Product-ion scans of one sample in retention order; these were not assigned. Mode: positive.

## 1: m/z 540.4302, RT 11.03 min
103.0378 = 33
104.0696 = 18
133.0841 = 15
201.0994 = 11
210.1824 = 133
227.2085 = 76
239.2087 = 104
241.2243 = 31
260.1975 = 42
265.2243 = 21
277.2237 = 145
295.2343 = 94
296.2180 = 21
297.2506 = 11
313.2445 = 462
331.2548 = 70
540.4295 = 999

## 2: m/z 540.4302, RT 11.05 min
201.0542 = 25
210.1280 = 61
260.1732 = 70
277.2986 = 118
295.2712 = 81
296.1952 = 33
313.2666 = 665
314.2738 = 28
331.2360 = 999
332.2535 = 52
409.6878 = 25
419.3418 = 254
420.4820 = 54
437.3903 = 85
438.5172 = 21
439.5301 = 30
453.2159 = 20
455.0546 = 27
468.9826 = 22
477.3307 = 28
480.1865 = 30
481.0702 = 48
482.2362 = 39
487.5323 = 27
497.0378 = 33
505.7046 = 35
507.2104 = 40
522.4513 = 191
523.3481 = 638
531.7487 = 35
532.3510 = 48

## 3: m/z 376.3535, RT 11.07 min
135.1483 = 36
171.0998 = 35
200.9425 = 33
204.1685 = 38
209.0931 = 999
214.0997 = 47
237.1237 = 31
244.0906 = 29
245.9303 = 41
248.2577 = 37
255.0093 = 57
256.2906 = 137
259.0428 = 35
266.1564 = 39
271.2909 = 118
272.0899 = 34
273.2205 = 45
274.1765 = 39
284.3012 = 115
288.0054 = 152
299.2057 = 52
313.0559 = 90
315.3299 = 32
316.3033 = 65
317.2435 = 69
320.8954 = 84
323.3774 = 43
330.3226 = 71
331.2676 = 280
332.1707 = 50
334.9869 = 164
341.1813 = 97
349.1134 = 126
358.1392 = 470
359.2870 = 170
360.0324 = 84

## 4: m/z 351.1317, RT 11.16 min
101.1063 = 36
111.1071 = 38
126.9869 = 33
147.1369 = 99
164.8881 = 27
173.0417 = 26
175.0544 = 65
181.0687 = 106
184.9171 = 77
187.0458 = 45
197.2122 = 36
203.0372 = 45
223.2034 = 50
227.1470 = 54
233.2086 = 37
236.2193 = 32
237.2027 = 78
254.8877 = 30
265.9497 = 32
268.1295 = 28
271.0906 = 24
275.0441 = 36
281.1682 = 39
288.1646 = 33
291.1021 = 213
293.0545 = 97
295.2199 = 78
304.1902 = 51
305.2593 = 581
307.1688 = 177
308.9870 = 169
315.2372 = 256
324.0945 = 38
333.2197 = 999
334.2495 = 141
342.1885 = 74

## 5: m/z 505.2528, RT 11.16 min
107.0400 = 48
108.0432 = 562
147.0628 = 62
151.9886 = 58
155.8763 = 52
179.2287 = 48
194.9983 = 59
412.0401 = 83
447.1997 = 999
449.1711 = 67
474.0695 = 51

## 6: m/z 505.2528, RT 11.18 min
413.2307 = 21
427.2659 = 22
447.2111 = 999
448.1554 = 33
449.1974 = 53
460.9097 = 41
487.3530 = 114
488.3065 = 173
494.2615 = 22
496.5705 = 65

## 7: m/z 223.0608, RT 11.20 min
91.0532 = 31
105.0324 = 466
107.0843 = 21
117.0685 = 39
129.0685 = 25
131.0478 = 45
145.0630 = 101
164.9559 = 58
181.0999 = 22
196.9632 = 30
205.0988 = 60
207.0297 = 999
209.0091 = 547
210.9875 = 20
223.0617 = 223

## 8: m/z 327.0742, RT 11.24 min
105.0790 = 52
133.1153 = 40
173.1708 = 21
175.0538 = 120
197.1217 = 25
205.0667 = 39
207.0381 = 382
207.8463 = 47
221.1863 = 24
221.9298 = 29
223.1205 = 47
231.1346 = 43
235.0831 = 34
249.2110 = 92
250.9581 = 999
253.1234 = 50
267.1010 = 90
281.3038 = 31
283.1703 = 21
291.1839 = 25
299.1710 = 22
300.7728 = 23
309.1653 = 256

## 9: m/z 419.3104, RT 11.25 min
90.8642 = 56
101.9917 = 61
103.0497 = 63
106.8937 = 54
135.0785 = 119
149.0214 = 999
274.9986 = 56
363.0638 = 55

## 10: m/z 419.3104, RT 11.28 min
85.0926 = 81
127.0748 = 358
149.0523 = 116
167.0713 = 27
199.1717 = 24
265.3305 = 42
275.0676 = 999
293.1501 = 435
301.1749 = 21
359.2002 = 31
375.1313 = 35
384.3050 = 31
387.3028 = 22
389.1835 = 29
401.2438 = 214
402.2248 = 74
410.7980 = 134

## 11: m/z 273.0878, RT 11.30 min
116.9667 = 21
217.0206 = 9
255.1709 = 9
273.0874 = 999

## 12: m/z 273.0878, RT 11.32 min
63.9528 = 31
69.0842 = 108
143.0991 = 202
145.0950 = 174
146.1711 = 114
153.0317 = 49
157.0875 = 141
160.1314 = 100
165.1922 = 111
170.9877 = 64
173.1784 = 235
179.1863 = 69
183.1008 = 57
185.0168 = 217
189.1902 = 247
194.2276 = 28
195.1761 = 174
202.0522 = 159
210.8968 = 424
212.2184 = 150
213.1585 = 285
214.9341 = 183
217.0630 = 419
221.1544 = 342
227.1263 = 421
229.9052 = 215
231.2071 = 85
241.2144 = 96
255.1753 = 999
256.0658 = 686
271.2698 = 70

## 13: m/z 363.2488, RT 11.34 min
99.0518 = 327
112.9924 = 26
148.9637 = 238
176.9924 = 25
195.2197 = 67
241.2940 = 87
247.1187 = 999
265.1544 = 269
278.9268 = 22
302.9686 = 56
317.1986 = 135
321.2945 = 24
345.1458 = 323
346.1542 = 56

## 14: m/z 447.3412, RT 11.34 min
91.0526 = 75
149.0215 = 301
165.0286 = 273
189.2095 = 81
205.1015 = 56
217.0963 = 537
297.1206 = 429
297.7940 = 68
318.8524 = 378
328.8491 = 80
353.1833 = 999
358.8939 = 248
391.1058 = 594
407.7840 = 577
417.7782 = 104

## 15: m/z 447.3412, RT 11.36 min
85.1123 = 54
99.0396 = 171
141.1280 = 723
149.0168 = 168
161.2010 = 54
167.0944 = 40
193.2302 = 40
217.0713 = 60
235.1358 = 44
267.1827 = 79
289.1284 = 999
289.8205 = 50
295.1942 = 36
307.1598 = 537
311.3092 = 84
328.3854 = 61
333.2088 = 45
335.2395 = 70
341.0583 = 44
353.2750 = 160
354.2884 = 49
355.0295 = 122
367.2844 = 42
371.1053 = 49
387.2082 = 158
389.2703 = 117
390.4179 = 37
391.1157 = 447
392.0108 = 88
401.3788 = 41
402.9779 = 213
403.9158 = 122
405.0715 = 38
411.2397 = 95
421.6659 = 56
431.0592 = 508

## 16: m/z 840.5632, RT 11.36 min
110.0201 = 35
120.9647 = 146
129.8439 = 23
133.0845 = 92
144.1709 = 24
150.0671 = 20
165.0406 = 23
188.1354 = 25
207.9952 = 999
233.1866 = 33
271.1212 = 25
277.2127 = 67
283.9359 = 22
456.3875 = 23
569.9068 = 27
619.9180 = 21
633.5729 = 243
655.5505 = 175
673.5532 = 27
675.4836 = 24
832.4846 = 22
832.7352 = 25

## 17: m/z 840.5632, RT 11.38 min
208.0472 = 167
279.2976 = 21
321.0650 = 42
402.9657 = 24
441.2706 = 39
495.2344 = 21
584.2294 = 21
586.5836 = 72
587.3225 = 29
617.4464 = 33
618.3977 = 20
629.5104 = 37
632.4927 = 75
633.6064 = 339
655.6327 = 999
697.1555 = 28
730.7324 = 24
735.0043 = 22
742.7202 = 100
753.5651 = 269
768.6399 = 35
779.7328 = 75
793.0675 = 31
822.4816 = 155
823.6021 = 720

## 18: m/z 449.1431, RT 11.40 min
109.0745 = 22
147.1152 = 31
260.9888 = 365
337.0193 = 260
358.8937 = 25
360.8917 = 22
393.0811 = 857
409.7824 = 97
419.7767 = 19
449.1421 = 999

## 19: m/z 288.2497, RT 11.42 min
106.0850 = 999
177.0650 = 29
178.0685 = 94
227.1974 = 366
270.2390 = 39
288.2496 = 416

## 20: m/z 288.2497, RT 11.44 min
106.1458 = 999
178.1892 = 25
227.1266 = 533
228.2031 = 36
246.1551 = 40
253.2100 = 30
270.2199 = 313
271.1459 = 72

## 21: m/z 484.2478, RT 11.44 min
99.0794 = 40
133.0846 = 50
153.0889 = 34
155.1048 = 67
225.1091 = 999
395.2015 = 261

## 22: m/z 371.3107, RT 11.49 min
101.0586 = 147
105.0323 = 56
111.0428 = 300
116.9667 = 317
118.9821 = 22
120.9812 = 25
129.0531 = 217
138.9905 = 53
147.0638 = 32
159.0127 = 24
184.8540 = 32
192.8940 = 25
195.0335 = 999
268.2602 = 246
268.9462 = 62
285.0063 = 55
310.9932 = 37
328.9993 = 28
329.0804 = 21
361.9577 = 23

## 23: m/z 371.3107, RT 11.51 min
111.0680 = 44
129.0016 = 257
146.9997 = 220
195.0089 = 27
241.0892 = 271
259.1477 = 999
268.2188 = 203
313.1664 = 31
315.1379 = 42
329.0266 = 92
353.2191 = 179
354.1897 = 41
355.1251 = 252
371.3102 = 24

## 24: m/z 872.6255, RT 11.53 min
588.2271 = 42
687.6587 = 999
688.5757 = 21
752.4672 = 27
785.5616 = 160
786.5459 = 30
829.3718 = 24
854.3378 = 40
855.4231 = 76

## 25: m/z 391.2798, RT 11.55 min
71.0556 = 94
113.0417 = 286
148.9453 = 972
166.9828 = 198
261.1177 = 247
279.1266 = 999
373.2515 = 59

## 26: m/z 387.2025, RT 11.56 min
105.0324 = 114
128.9522 = 86
173.0341 = 57
175.0131 = 88
183.0594 = 51
196.1230 = 49
229.0959 = 752
275.0655 = 67
285.1563 = 140
286.2657 = 52
312.8216 = 47
320.8480 = 59
331.1266 = 999
372.0962 = 53

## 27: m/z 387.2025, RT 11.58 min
123.1567 = 34
168.0532 = 22
204.1272 = 23
207.0226 = 27
209.2241 = 33
214.0103 = 21
222.9334 = 29
229.1000 = 116
235.1996 = 32
245.1939 = 32
259.1908 = 39
284.1359 = 56
285.2053 = 210
289.7090 = 26
304.7186 = 24
313.2065 = 37
315.0377 = 22
325.2165 = 24
326.0920 = 23
327.0667 = 115
329.1487 = 44
331.0457 = 999
339.1125 = 23
342.2349 = 37
343.9795 = 52
344.9514 = 45
351.2523 = 33
355.1929 = 101
359.3593 = 29
367.6865 = 31
369.3391 = 505
370.3132 = 220
378.2722 = 57
387.2077 = 112

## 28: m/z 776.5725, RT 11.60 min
153.0146 = 20
177.0349 = 24
286.0909 = 21
328.0522 = 62
331.1083 = 23
338.3633 = 34
352.3875 = 49
385.2310 = 54
426.0812 = 24
433.4713 = 22
440.4827 = 51
487.3438 = 45
506.7190 = 30
543.0677 = 29
561.2666 = 43
571.0310 = 27
580.9142 = 38
591.6917 = 999
592.4408 = 65
622.9563 = 51
625.2815 = 26
658.3473 = 53
678.4659 = 41
691.8175 = 45
694.2101 = 20
731.9668 = 50
732.8394 = 24
736.5222 = 63
741.1097 = 93
757.0001 = 43
758.4196 = 198
759.7224 = 48
773.8436 = 23
776.5701 = 315

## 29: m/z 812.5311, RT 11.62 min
208.0430 = 880
454.4202 = 55
528.3053 = 48
533.0861 = 21
605.6676 = 955
627.5817 = 718
645.4031 = 43
714.6310 = 616
725.5586 = 999
726.7179 = 55
752.3828 = 20
794.4565 = 97
795.4651 = 48

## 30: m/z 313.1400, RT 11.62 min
91.0531 = 999
95.0845 = 145
101.0585 = 209
105.0323 = 619
105.0687 = 108
107.0479 = 283
109.0996 = 139
111.0427 = 440
117.0684 = 449
121.1000 = 65
129.0532 = 176
129.0684 = 185
131.0468 = 78
143.0837 = 222
149.0214 = 465
157.0987 = 72
171.1146 = 101
175.0122 = 72
181.0992 = 153
183.0997 = 79
187.1050 = 58
191.0826 = 102
193.0991 = 183
201.0439 = 96
202.9201 = 86
207.1142 = 88
209.0935 = 166
217.0980 = 218
255.8860 = 386
271.1635 = 163
283.0268 = 158
295.1446 = 93
301.6893 = 51

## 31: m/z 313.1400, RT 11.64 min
91.0706 = 108
128.9545 = 79
149.0550 = 119
169.0818 = 32
183.0600 = 53
193.0920 = 36
201.1500 = 50
205.0114 = 999
207.0660 = 140
235.2343 = 31
238.9596 = 180
253.1386 = 51
253.9539 = 63
257.1321 = 22
267.2155 = 57
271.1975 = 65
277.1577 = 34
295.1540 = 455
296.1373 = 32

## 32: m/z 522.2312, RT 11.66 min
337.2673 = 35
437.2117 = 24
449.1139 = 999
462.1100 = 22
463.1470 = 27
466.2018 = 146
503.1907 = 26
504.2995 = 90
505.2539 = 383
506.3385 = 29
513.5947 = 31

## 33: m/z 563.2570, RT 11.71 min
221.1880 = 56
337.3651 = 85
362.9109 = 135
400.3921 = 133
405.4344 = 57
407.1250 = 64
414.4448 = 172
416.0586 = 300
450.3114 = 70
451.0595 = 62
455.1339 = 56
469.4571 = 60
482.9067 = 92
487.2658 = 107
490.6740 = 90
500.3435 = 79
501.3310 = 85
502.7509 = 141
505.1500 = 116
505.7805 = 58
507.2610 = 999
508.2094 = 69
511.2506 = 150
513.0089 = 90
514.3785 = 59
518.3350 = 79
519.1712 = 81
528.2256 = 103
532.2351 = 58
533.0607 = 59
535.0510 = 101
536.5547 = 147
545.3860 = 674
546.3858 = 297
554.6898 = 100
557.1413 = 154

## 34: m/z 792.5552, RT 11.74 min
198.8569 = 20
412.0230 = 21
426.3199 = 24
466.2238 = 27
483.3169 = 25
503.5132 = 20
533.1368 = 50
549.3397 = 36
605.5150 = 151
606.8386 = 226
607.6163 = 999
608.8134 = 49
619.2007 = 27
655.7371 = 43
678.1329 = 59
679.5145 = 41
685.6587 = 44
689.0708 = 23
705.4968 = 62
729.4005 = 40
732.6387 = 60
735.2341 = 32
756.3696 = 39
762.4841 = 47
765.0278 = 32
774.4125 = 75
775.5154 = 200

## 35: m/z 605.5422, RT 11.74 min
91.0537 = 26
93.0689 = 181
95.0845 = 999
97.1001 = 414
100.1113 = 50
107.0842 = 139
109.0999 = 640
111.0792 = 36
111.1156 = 245
121.0997 = 441
123.1154 = 286
125.1311 = 29
135.1151 = 400
137.1307 = 105
149.1305 = 158
151.1467 = 65
153.1253 = 55
163.1459 = 57
165.1629 = 35
167.1387 = 27
194.0137 = 25
247.2388 = 63
265.2481 = 79
354.7524 = 21
355.0264 = 21
605.5404 = 101

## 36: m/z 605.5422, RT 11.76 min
134.9554 = 267
153.1800 = 163
193.1962 = 119
225.1086 = 157
229.1568 = 172
265.2791 = 867
267.2532 = 212
284.8932 = 128
286.8937 = 106
289.2398 = 131
323.3272 = 111
327.1967 = 174
349.1774 = 108
443.3877 = 128
486.2011 = 106
494.2617 = 195
517.1002 = 104
519.8217 = 431
520.9306 = 111
523.4810 = 168
529.1193 = 323
531.3844 = 239
541.6005 = 161
544.9346 = 232
546.2746 = 215
547.3972 = 999
549.3884 = 264
559.3415 = 113
561.8210 = 612
573.5367 = 184
575.6883 = 123
577.4029 = 321
587.3083 = 823
588.3828 = 649
596.3638 = 136
597.1589 = 619

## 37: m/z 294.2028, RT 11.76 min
91.0526 = 57
95.0839 = 54
106.8904 = 51
140.1480 = 43
152.1078 = 44
161.0937 = 148
203.0054 = 49
203.1043 = 454
210.9422 = 55
221.1141 = 999
227.9222 = 325
229.9200 = 216
237.9179 = 95
239.9179 = 72
253.9225 = 142
277.2094 = 67
294.2068 = 481

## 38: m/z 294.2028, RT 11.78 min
221.0096 = 739
276.2547 = 197
277.1018 = 999
284.2109 = 22

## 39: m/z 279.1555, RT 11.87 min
91.0541 = 45
95.0844 = 349
104.8776 = 31
105.0325 = 64
107.0844 = 54
109.0997 = 173
114.1346 = 32
119.0841 = 42
121.0996 = 121
123.1153 = 207
135.1150 = 139
137.0948 = 44
137.1304 = 70
147.1148 = 58
148.8246 = 28
149.0213 = 999
149.1306 = 71
151.1465 = 61
161.0578 = 145
161.1306 = 64
163.1447 = 43
173.1304 = 76
181.0318 = 67
188.8261 = 28
195.1343 = 49
201.0425 = 98
209.1509 = 63
223.1673 = 52
232.0272 = 34
243.2078 = 107
261.1788 = 51
261.2175 = 191
264.8341 = 36

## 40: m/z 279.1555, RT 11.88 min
148.9689 = 262
156.9404 = 25
160.9850 = 22
165.0555 = 29
167.0201 = 41
205.0694 = 999
209.1086 = 40
219.0919 = 62
223.1808 = 34
233.2730 = 29
243.2115 = 86
261.1410 = 183
262.1740 = 38

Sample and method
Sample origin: Homo sapiens
Instrument: LTQ Orbitrap Velos
Study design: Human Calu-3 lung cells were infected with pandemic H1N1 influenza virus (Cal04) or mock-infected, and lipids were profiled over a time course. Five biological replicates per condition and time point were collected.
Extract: MPLEx chloroform/methanol, organic phase (lipids)
Strain: Calu-3
Time: 48 h
Material: cultured lung cells, lipid extract
Treatment: mock infection
Method: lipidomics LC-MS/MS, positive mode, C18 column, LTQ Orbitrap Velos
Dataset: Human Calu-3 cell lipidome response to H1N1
